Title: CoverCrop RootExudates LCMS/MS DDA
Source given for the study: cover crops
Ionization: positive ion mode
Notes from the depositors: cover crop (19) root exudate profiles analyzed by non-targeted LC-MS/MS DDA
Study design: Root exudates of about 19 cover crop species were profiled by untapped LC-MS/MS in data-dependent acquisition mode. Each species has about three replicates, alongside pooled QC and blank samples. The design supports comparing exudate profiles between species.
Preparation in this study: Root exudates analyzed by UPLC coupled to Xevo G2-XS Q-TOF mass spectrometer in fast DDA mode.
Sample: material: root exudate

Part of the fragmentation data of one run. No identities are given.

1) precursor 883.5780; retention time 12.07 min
n	mz	Int.
1	227.199	9
2	255.230	3
3	313.166	10
4	438.285	4
5	476.793	9
6	509.379	4
7	580.268	4
8	583.226	9
9	631.369	10
10	636.416	6
11	670.697	3
12	675.346	9
13	682.869	4
14	780.597	4
15	789.399	5
16	797.625	5
17	803.352	3
18	808.298	3
19	811.876	3
20	812.505	4
21	844.358	4
22	883.584	100

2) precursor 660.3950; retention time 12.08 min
n	mz	Int.
1	85.102	57
2	103.043	59
3	172.113	57
4	217.081	35
5	263.091	39
6	285.131	45
7	294.228	69
8	297.044	41
9	317.152	43
10	366.982	49
11	369.239	39
12	377.109	67
13	393.279	47
14	442.296	39
15	455.349	43
16	491.260	43
17	492.270	39
18	496.805	35
19	554.376	43
20	579.476	59
21	580.114	39
22	591.391	35
23	595.402	49
24	613.367	39
25	623.429	43
26	625.434	37
27	626.388	47
28	627.384	100
29	627.459	39
30	627.926	47

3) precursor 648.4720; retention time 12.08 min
n	mz	Int.
1	103.073	14
2	175.132	7
3	184.076	10
4	211.098	10
5	221.122	12
6	244.103	8
7	247.191	10
8	264.238	7
9	315.178	8
10	320.165	9
11	328.054	9
12	369.220	7
13	373.233	8
14	396.427	8
15	408.960	7
16	473.906	11
17	474.353	8
18	479.322	7
19	485.453	8
20	487.062	17
21	506.189	35
22	515.234	8
23	517.017	12
24	519.322	8
25	545.176	7
26	559.426	8
27	574.284	7
28	585.190	18
29	589.359	9
30	608.297	16
31	631.506	10
32	634.884	9
33	635.404	26
34	639.946	9
35	641.400	12
36	648.480	100

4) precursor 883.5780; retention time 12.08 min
n	mz	Int.
1	69.043	8
2	227.202	28
3	227.219	6
4	228.217	8
5	257.092	8
6	319.138	8
7	406.753	6
8	409.067	6
9	411.317	11
10	418.217	10
11	424.885	10
12	456.039	7
13	562.701	7
14	597.395	7
15	628.138	11
16	641.119	7
17	649.297	7
18	666.497	15
19	696.945	7
20	742.797	11
21	753.140	11
22	769.345	7
23	777.903	7
24	805.009	7
25	820.385	7
26	828.167	9
27	837.481	6
28	845.068	12
29	865.783	8
30	867.334	8
31	883.572	100

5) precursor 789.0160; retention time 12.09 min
n	mz	Int.
1	115.077	1
2	151.081	2
3	175.140	4
4	269.250	3
5	300.157	1
6	327.207	1
7	328.210	2
8	339.228	1
9	347.257	1
10	461.237	2
11	480.308	1
12	506.281	1
13	557.651	2
14	584.416	1
15	628.712	2
16	653.897	2
17	660.985	1
18	727.531	1
19	772.371	3
20	774.649	1
21	789.022	100

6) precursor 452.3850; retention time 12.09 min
n	mz	Int.
1	95.086	6
2	100.117	8
3	124.116	7
4	138.124	8
5	138.131	18
6	151.096	6
7	152.143	7
8	180.173	6
9	186.059	5
10	194.059	6
11	194.184	5
12	199.043	6
13	217.196	10
14	218.093	5
15	221.034	32
16	221.135	9
17	240.010	8
18	273.963	6
19	311.245	6
20	316.295	5
21	321.213	6
22	334.313	100
23	334.332	15
24	335.312	15
25	335.328	17
26	352.323	6
27	353.291	6
28	370.989	5
29	371.163	14
30	391.277	7
31	396.416	8
32	407.177	7
33	411.214	7
34	411.276	18
35	412.271	6
36	413.268	7

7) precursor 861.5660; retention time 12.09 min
n	mz	Int.
1	433.262	24
2	496.222	12
3	547.681	12
4	561.885	11
5	575.383	18
6	597.361	15
7	601.450	19
8	603.386	13
9	604.510	13
10	659.403	19
11	709.774	12
12	715.445	11
13	715.599	29
14	756.440	17
15	759.460	14
16	760.480	12
17	769.470	14
18	776.985	12
19	780.965	17
20	787.753	13
21	804.516	13
22	805.535	15
23	810.561	14
24	817.471	11
25	843.923	12
26	848.415	28
27	861.557	100

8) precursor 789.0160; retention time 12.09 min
n	mz	Int.
1	87.044	2
2	371.226	2
3	471.241	2
4	474.115	2
5	499.956	2
6	508.751	3
7	509.139	3
8	555.314	2
9	573.349	2
10	580.318	2
11	590.268	2
12	605.556	2
13	707.101	3
14	760.449	2
15	761.008	2
16	772.519	2
17	773.628	2
18	774.293	2
19	789.017	100

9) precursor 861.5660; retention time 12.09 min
n	mz	Int.
1	191.126	40
2	330.975	30
3	356.906	51
4	389.234	52
5	465.209	30
6	515.297	27
7	548.009	31
8	549.270	57
9	671.300	61
10	708.437	100
11	732.994	27
12	739.296	30
13	745.106	31
14	780.950	28
15	823.280	46
16	846.015	28
17	847.128	28

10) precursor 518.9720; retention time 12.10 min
n	mz	Int.
1	133.086	40
2	220.132	34
3	223.073	72
4	241.097	75
5	242.180	77
6	243.063	38
7	253.154	36
8	259.164	47
9	261.215	53
10	304.225	64
11	322.088	100
12	350.795	34
13	362.180	49
14	414.052	49
15	418.245	36
16	444.293	42
17	447.350	57
18	456.219	38
19	474.373	40
20	479.363	47
21	481.295	40
22	483.365	55
23	501.389	40
24	511.403	34

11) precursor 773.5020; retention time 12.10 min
n	mz	Int.
1	103.077	48
2	133.082	40
3	194.117	37
4	201.112	37
5	222.169	79
6	303.189	37
7	310.208	100
8	408.353	46
9	435.087	73
10	440.384	48
11	496.378	73
12	557.355	37
13	591.378	77
14	678.786	37
15	688.354	37
16	724.470	37
17	733.070	54
18	740.974	37
19	746.434	54
20	747.963	52
21	766.399	42

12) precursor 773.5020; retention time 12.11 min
n	mz	Int.
1	59.059	21
2	229.125	24
3	233.178	33
4	333.190	35
5	349.203	48
6	499.008	23
7	547.335	23
8	560.375	24
9	574.156	24
10	595.448	23
11	658.352	23
12	684.364	28
13	691.969	35
14	699.294	40
15	700.555	30
16	703.448	27
17	709.871	23
18	727.429	31
19	732.278	36
20	738.966	21
21	739.475	100
22	746.618	44
23	750.446	34

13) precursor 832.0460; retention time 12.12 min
n	mz	Int.
1	83.082	12
2	175.129	12
3	175.143	18
4	221.075	12
5	233.173	16
6	281.053	61
7	330.946	14
8	341.014	24
9	355.077	100
10	356.067	17
11	429.104	18
12	448.221	14
13	497.262	12
14	503.098	30
15	504.107	12
16	522.919	13
17	577.113	13
18	580.362	15
19	599.515	20
20	610.398	12
21	618.526	14
22	638.787	38
23	638.986	15
24	650.913	12
25	656.870	28
26	660.363	13
27	689.992	24
28	701.320	19
29	713.432	12
30	720.388	12
31	724.448	12
32	750.020	22
33	786.287	26

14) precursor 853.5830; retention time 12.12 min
n	mz	Int.
1	157.099	3
2	458.997	4
3	477.368	3
4	565.139	4
5	584.394	7
6	651.407	4
7	653.306	3
8	657.544	6
9	666.515	6
10	677.282	4
11	694.930	3
12	717.401	3
13	766.496	4
14	769.441	3
15	853.588	100

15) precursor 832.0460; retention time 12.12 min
n	mz	Int.
1	57.035	24
2	147.065	27
3	204.092	20
4	221.080	23
5	221.088	21
6	265.168	18
7	281.054	100
8	341.020	19
9	341.032	19
10	355.070	95
11	356.073	20
12	370.117	18
13	388.292	18
14	416.035	21
15	429.087	50
16	429.097	27
17	480.184	41
18	572.486	20
19	597.369	18
20	628.414	16
21	638.285	22
22	646.009	19
23	654.885	16
24	670.643	18
25	679.723	18
26	693.506	23
27	716.202	22
28	716.984	34
29	748.030	16
30	750.954	16
31	769.735	23
32	815.239	39
33	832.044	21

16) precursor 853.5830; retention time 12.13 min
n	mz	Int.
1	191.120	6
2	241.188	25
3	356.150	5
4	367.198	10
5	370.368	4
6	448.213	5
7	495.881	4
8	547.693	13
9	566.577	7
10	574.884	9
11	591.352	4
12	595.413	6
13	653.461	6
14	671.877	8
15	686.364	7
16	716.953	6
17	721.542	5
18	723.509	9
19	736.470	6
20	741.297	4
21	794.456	4
22	795.670	5
23	805.451	4
24	807.958	7
25	812.643	10
26	819.160	5
27	837.539	5
28	844.528	4
29	853.577	100

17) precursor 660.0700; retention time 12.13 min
n	mz	Int.
1	156.085	38
2	184.070	57
3	191.064	40
4	220.977	38
5	223.076	38
6	233.224	81
7	247.962	64
8	254.150	38
9	256.108	51
10	342.230	45
11	352.117	38
12	423.243	53
13	441.342	100
14	443.176	55
15	454.228	55
16	492.266	40
17	496.937	70
18	497.372	40
19	506.352	60
20	542.264	40
21	603.423	43
22	631.731	38
23	641.954	55
24	642.992	38
25	645.742	47
26	646.453	40
27	646.611	53

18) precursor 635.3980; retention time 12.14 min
n	mz	Int.
1	147.114	44
2	267.157	44
3	290.134	51
4	309.278	61
5	327.324	49
6	338.311	44
7	347.119	59
8	421.295	49
9	449.209	46
10	450.211	44
11	450.252	59
12	494.514	73
13	496.317	59
14	523.337	46
15	529.325	44
16	563.278	56
17	566.044	49
18	572.975	59
19	573.299	66
20	587.091	54
21	589.385	100
22	591.349	51
23	606.846	54
24	618.432	49
25	619.834	71

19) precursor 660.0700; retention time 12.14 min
n	mz	Int.
1	97.101	46
2	124.076	52
3	133.094	76
4	161.144	42
5	171.120	40
6	174.045	48
7	210.115	44
8	254.132	40
9	273.106	46
10	287.151	52
11	333.186	60
12	344.952	44
13	397.208	42
14	448.216	68
15	481.370	100
16	485.300	40
17	543.689	94
18	547.306	48
19	550.004	54
20	580.378	68
21	585.697	68
22	602.466	66
23	603.296	66
24	616.560	86
25	627.939	78
26	629.002	48
27	643.478	56

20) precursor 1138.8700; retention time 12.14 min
n	mz	Int.
1	115.066	18
2	117.090	20
3	163.117	24
4	297.919	19
5	350.267	20
6	465.360	18
7	523.388	20
8	524.406	27
9	639.451	20
10	681.500	18
11	690.508	22
12	714.502	19
13	719.224	21
14	772.820	20
15	860.784	20
16	871.476	21
17	1002.553	20
18	1099.064	28
19	1112.487	30
20	1118.532	21
21	1121.539	18
22	1121.808	18
23	1131.862	22
24	1138.879	100

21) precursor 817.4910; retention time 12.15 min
n	mz	Int.
1	117.096	3
2	133.085	2
3	203.154	2
4	269.200	2
5	283.048	2
6	307.052	3
7	310.194	2
8	367.985	2
9	444.909	3
10	470.955	2
11	511.319	2
12	536.207	3
13	542.524	3
14	591.839	5
15	606.898	2
16	614.880	3
17	624.228	3
18	645.448	2
19	671.374	3
20	673.936	2
21	703.138	2
22	721.043	3
23	727.119	4
24	734.465	3
25	744.618	2
26	770.412	3
27	817.493	100

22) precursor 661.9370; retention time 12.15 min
n	mz	Int.
1	162.116	33
2	166.091	100
3	254.828	28
4	285.190	28
5	292.133	35
6	296.212	31
7	329.199	29
8	350.147	29
9	370.190	26
10	376.335	42
11	383.202	29
12	413.292	31
13	439.073	67
14	550.276	35
15	555.322	29
16	562.961	25
17	573.453	26
18	603.557	40
19	607.395	32
20	627.230	32
21	628.392	50
22	628.410	54
23	630.457	29
24	637.155	40
25	641.082	38
26	647.199	25
27	656.359	36

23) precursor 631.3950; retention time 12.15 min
n	mz	Int.
1	117.103	70
2	175.025	24
3	184.880	39
4	194.854	33
5	225.185	23
6	244.866	31
7	270.150	45
8	307.988	24
9	326.313	24
10	339.181	34
11	368.203	39
12	371.242	46
13	397.181	23
14	405.160	23
15	450.407	22
16	467.384	100
17	467.757	24
18	481.439	23
19	482.904	23
20	533.399	24
21	546.341	22
22	550.257	34
23	550.338	24
24	598.396	22
25	602.526	42

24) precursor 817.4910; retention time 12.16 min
n	mz	Int.
1	160.994	3
2	184.080	3
3	208.072	2
4	243.854	4
5	278.906	4
6	283.167	5
7	301.197	2
8	349.194	3
9	441.308	2
10	495.997	4
11	506.311	3
12	525.302	2
13	558.482	3
14	574.289	8
15	584.992	2
16	615.617	8
17	638.777	2
18	672.410	2
19	682.257	2
20	692.265	2
21	698.885	4
22	733.417	3
23	757.962	2
24	759.433	3
25	773.621	4
26	776.334	2
27	794.902	2
28	799.574	2
29	800.536	5
30	817.497	100

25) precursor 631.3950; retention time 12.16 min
n	mz	Int.
1	99.080	4
2	105.067	3
3	213.114	3
4	220.981	3
5	221.139	4
6	266.112	3
7	267.316	4
8	273.142	3
9	279.106	3
10	309.117	3
11	340.742	5
12	353.242	5
13	376.187	3
14	405.930	3
15	409.211	3
16	416.749	5
17	452.888	3
18	456.160	4
19	484.365	4
20	544.973	9
21	550.942	3
22	569.046	4
23	570.377	3
24	573.303	4
25	574.442	4
26	585.145	6
27	585.455	3
28	596.271	5
29	615.032	4
30	631.404	100

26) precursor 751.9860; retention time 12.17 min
n	mz	Int.
1	117.092	11
2	133.086	8
3	135.081	9
4	142.158	8
5	219.177	8
6	273.126	9
7	294.241	9
8	315.341	10
9	362.897	10
10	371.195	13
11	408.092	11
12	428.182	8
13	449.225	9
14	462.169	41
15	485.803	11
16	491.049	9
17	492.190	11
18	495.378	10
19	504.844	12
20	540.903	8
21	598.326	8
22	633.418	9
23	635.455	11
24	667.355	8
25	672.435	8
26	676.341	11
27	702.537	11
28	704.019	9
29	712.212	11
30	722.968	12
31	723.461	18
32	724.306	11
33	751.981	100

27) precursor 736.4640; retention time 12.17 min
n	mz	Int.
1	177.020	15
2	187.093	8
3	301.204	8
4	301.214	18
5	343.145	8
6	367.194	8
7	448.223	9
8	467.207	9
9	499.887	11
10	526.781	8
11	539.982	12
12	581.307	20
13	590.305	9
14	606.391	9
15	650.442	20
16	652.377	8
17	668.940	9
18	674.024	10
19	693.644	14
20	700.455	12
21	706.946	12
22	707.472	8
23	707.490	10
24	736.453	100

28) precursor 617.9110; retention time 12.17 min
n	mz	Int.
1	97.102	33
2	132.043	28
3	144.071	30
4	175.135	32
5	177.115	35
6	210.109	29
7	233.094	39
8	260.936	37
9	273.115	48
10	289.173	28
11	300.081	30
12	308.247	28
13	309.195	33
14	389.297	29
15	391.169	30
16	429.375	47
17	471.322	46
18	475.174	28
19	560.183	29
20	578.289	28
21	583.381	32
22	583.901	100
23	584.397	77
24	584.895	57
25	585.377	57
26	600.505	36

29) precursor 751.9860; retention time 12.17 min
n	mz	Int.
1	141.906	29
2	154.108	35
3	164.005	28
4	370.863	31
5	387.174	37
6	416.302	40
7	448.215	35
8	489.045	35
9	528.424	44
10	531.011	31
11	561.366	53
12	579.347	41
13	599.361	71
14	607.395	37
15	620.491	26
16	629.401	26
17	634.844	35
18	636.975	32
19	651.418	28
20	670.954	26
21	681.425	41
22	690.358	38
23	690.512	26
24	693.982	38
25	709.969	28
26	712.018	26
27	722.995	100

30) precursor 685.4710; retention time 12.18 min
n	mz	Int.
1	73.029	22
2	117.090	41
3	142.056	21
4	145.099	30
5	164.018	100
6	175.140	43
7	191.131	30
8	223.176	26
9	226.101	41
10	259.168	33
11	285.830	23
12	291.228	21
13	298.862	30
14	349.111	21
15	380.274	35
16	388.907	21
17	406.225	33
18	456.980	26
19	483.360	38
20	495.178	40
21	499.061	27
22	545.464	32
23	584.383	35
24	587.811	21
25	604.368	20
26	628.421	21
27	656.946	36
28	658.375	21
29	658.489	26
30	667.660	23
31	672.902	22
32	685.481	97

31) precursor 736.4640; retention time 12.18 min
n	mz	Int.
1	60.043	54
2	115.115	51
3	167.988	65
4	295.155	97
5	303.696	68
6	308.981	51
7	331.203	49
8	363.002	54
9	371.248	65
10	401.251	89
11	430.271	54
12	447.114	76
13	451.801	65
14	480.025	57
15	486.242	73
16	499.815	65
17	507.209	89
18	553.359	62
19	553.411	100
20	606.895	54
21	634.440	51
22	679.451	57
23	701.328	54
24	702.381	70
25	707.962	49
26	707.981	59
27	719.497	73
28	720.298	57
29	724.466	54
30	729.352	49

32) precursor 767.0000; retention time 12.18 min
n	mz	Int.
1	87.046	3
2	227.199	3
3	250.905	3
4	312.196	4
5	385.768	2
6	396.732	4
7	424.221	3
8	512.149	3
9	539.175	4
10	584.493	3
11	584.879	3
12	598.247	3
13	603.551	5
14	609.266	3
15	609.446	6
16	612.553	5
17	620.732	4
18	626.530	2
19	654.981	2
20	703.538	6
21	707.419	3
22	738.945	3
23	748.481	3
24	748.902	2
25	749.447	3
26	754.074	3
27	767.005	100

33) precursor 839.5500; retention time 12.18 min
n	mz	Int.
1	184.071	6
2	249.160	4
3	308.865	4
4	369.240	13
5	377.304	4
6	386.951	5
7	402.916	4
8	447.292	5
9	478.386	6
10	485.349	10
11	544.312	4
12	554.443	4
13	573.500	5
14	606.897	4
15	615.548	5
16	628.796	6
17	701.462	14
18	732.793	4
19	739.000	7
20	780.527	4
21	783.214	5
22	839.546	100

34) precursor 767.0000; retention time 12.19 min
n	mz	Int.
1	59.048	3
2	81.065	4
3	131.074	4
4	184.075	3
5	188.145	3
6	225.878	3
7	227.208	4
8	242.866	8
9	243.200	3
10	248.172	3
11	255.182	5
12	291.228	5
13	370.184	3
14	407.328	4
15	417.267	5
16	478.830	4
17	484.452	3
18	518.336	4
19	523.303	4
20	550.127	4
21	565.540	6
22	588.477	5
23	589.380	3
24	598.323	3
25	606.495	3
26	613.387	4
27	635.855	6
28	668.445	3
29	707.469	5
30	707.973	3
31	723.490	4
32	724.494	3
33	733.890	7
34	759.077	3
35	765.253	4
36	767.001	100

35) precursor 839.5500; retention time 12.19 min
n	mz	Int.
1	87.078	5
2	227.200	8
3	233.175	5
4	320.891	5
5	397.204	5
6	474.408	6
7	537.315	7
8	544.220	5
9	556.278	7
10	559.841	9
11	561.451	6
12	605.457	8
13	606.898	5
14	619.900	5
15	650.407	7
16	693.969	6
17	698.544	6
18	716.475	7
19	722.484	8
20	755.408	5
21	756.976	5
22	757.710	7
23	758.984	8
24	770.453	5
25	801.398	6
26	821.574	8
27	839.554	100

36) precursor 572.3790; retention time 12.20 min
n	mz	Int.
1	91.072	26
2	112.118	53
3	117.089	56
4	117.094	53
5	119.086	35
6	120.092	27
7	133.106	31
8	157.126	28
9	175.135	68
10	210.025	47
11	233.182	31
12	234.186	33
13	283.105	28
14	302.076	29
15	357.155	32
16	372.238	31
17	381.268	63
18	389.251	83
19	399.193	36
20	434.788	28
21	443.304	27
22	487.321	28
23	506.339	35
24	531.294	28
25	537.403	100

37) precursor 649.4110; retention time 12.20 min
n	mz	Int.
1	94.072	10
2	104.081	11
3	175.107	10
4	191.123	11
5	215.134	11
6	293.900	9
7	311.302	9
8	329.209	12
9	339.844	12
10	347.212	21
11	355.163	10
12	356.212	9
13	383.182	10
14	412.859	14
15	449.237	19
16	465.225	16
17	465.327	13
18	521.527	20
19	569.005	11
20	575.120	10
21	578.939	9
22	583.355	11
23	603.508	11
24	606.885	11
25	607.370	11
26	607.932	59
27	612.160	10
28	614.343	10
29	632.397	17
30	649.416	100

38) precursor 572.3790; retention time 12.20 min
n	mz	Int.
1	59.051	30
2	101.094	26
3	117.089	24
4	117.097	28
5	132.071	27
6	133.085	49
7	142.025	26
8	176.135	26
9	188.101	24
10	197.055	33
11	250.093	25
12	251.179	37
13	258.231	39
14	266.210	24
15	273.179	44
16	313.211	84
17	364.046	26
18	373.269	28
19	389.251	89
20	427.291	24
21	443.276	30
22	447.297	100
23	487.337	27
24	496.712	28
25	503.379	23
26	511.341	24
27	516.201	24
28	531.282	36
29	531.315	26
30	531.360	47
31	563.381	72

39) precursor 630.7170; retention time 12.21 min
n	mz	Int.
1	117.090	33
2	121.074	46
3	141.125	31
4	163.117	49
5	207.137	43
6	245.069	36
7	262.992	39
8	270.203	31
9	275.185	39
10	283.166	33
11	305.209	34
12	327.098	33
13	338.165	43
14	352.286	51
15	361.897	87
16	388.325	46
17	446.198	49
18	448.219	49
19	461.291	33
20	470.284	39
21	574.295	79
22	575.501	54
23	605.470	43
24	607.331	100
25	609.076	36
26	612.406	56
27	613.435	31
28	614.418	36
29	625.678	38

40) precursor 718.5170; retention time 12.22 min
n	mz	Int.
1	59.043	4
2	278.030	4
3	283.203	4
4	446.721	4
5	454.293	8
6	575.361	4
7	577.516	100
8	577.538	44
9	578.530	43
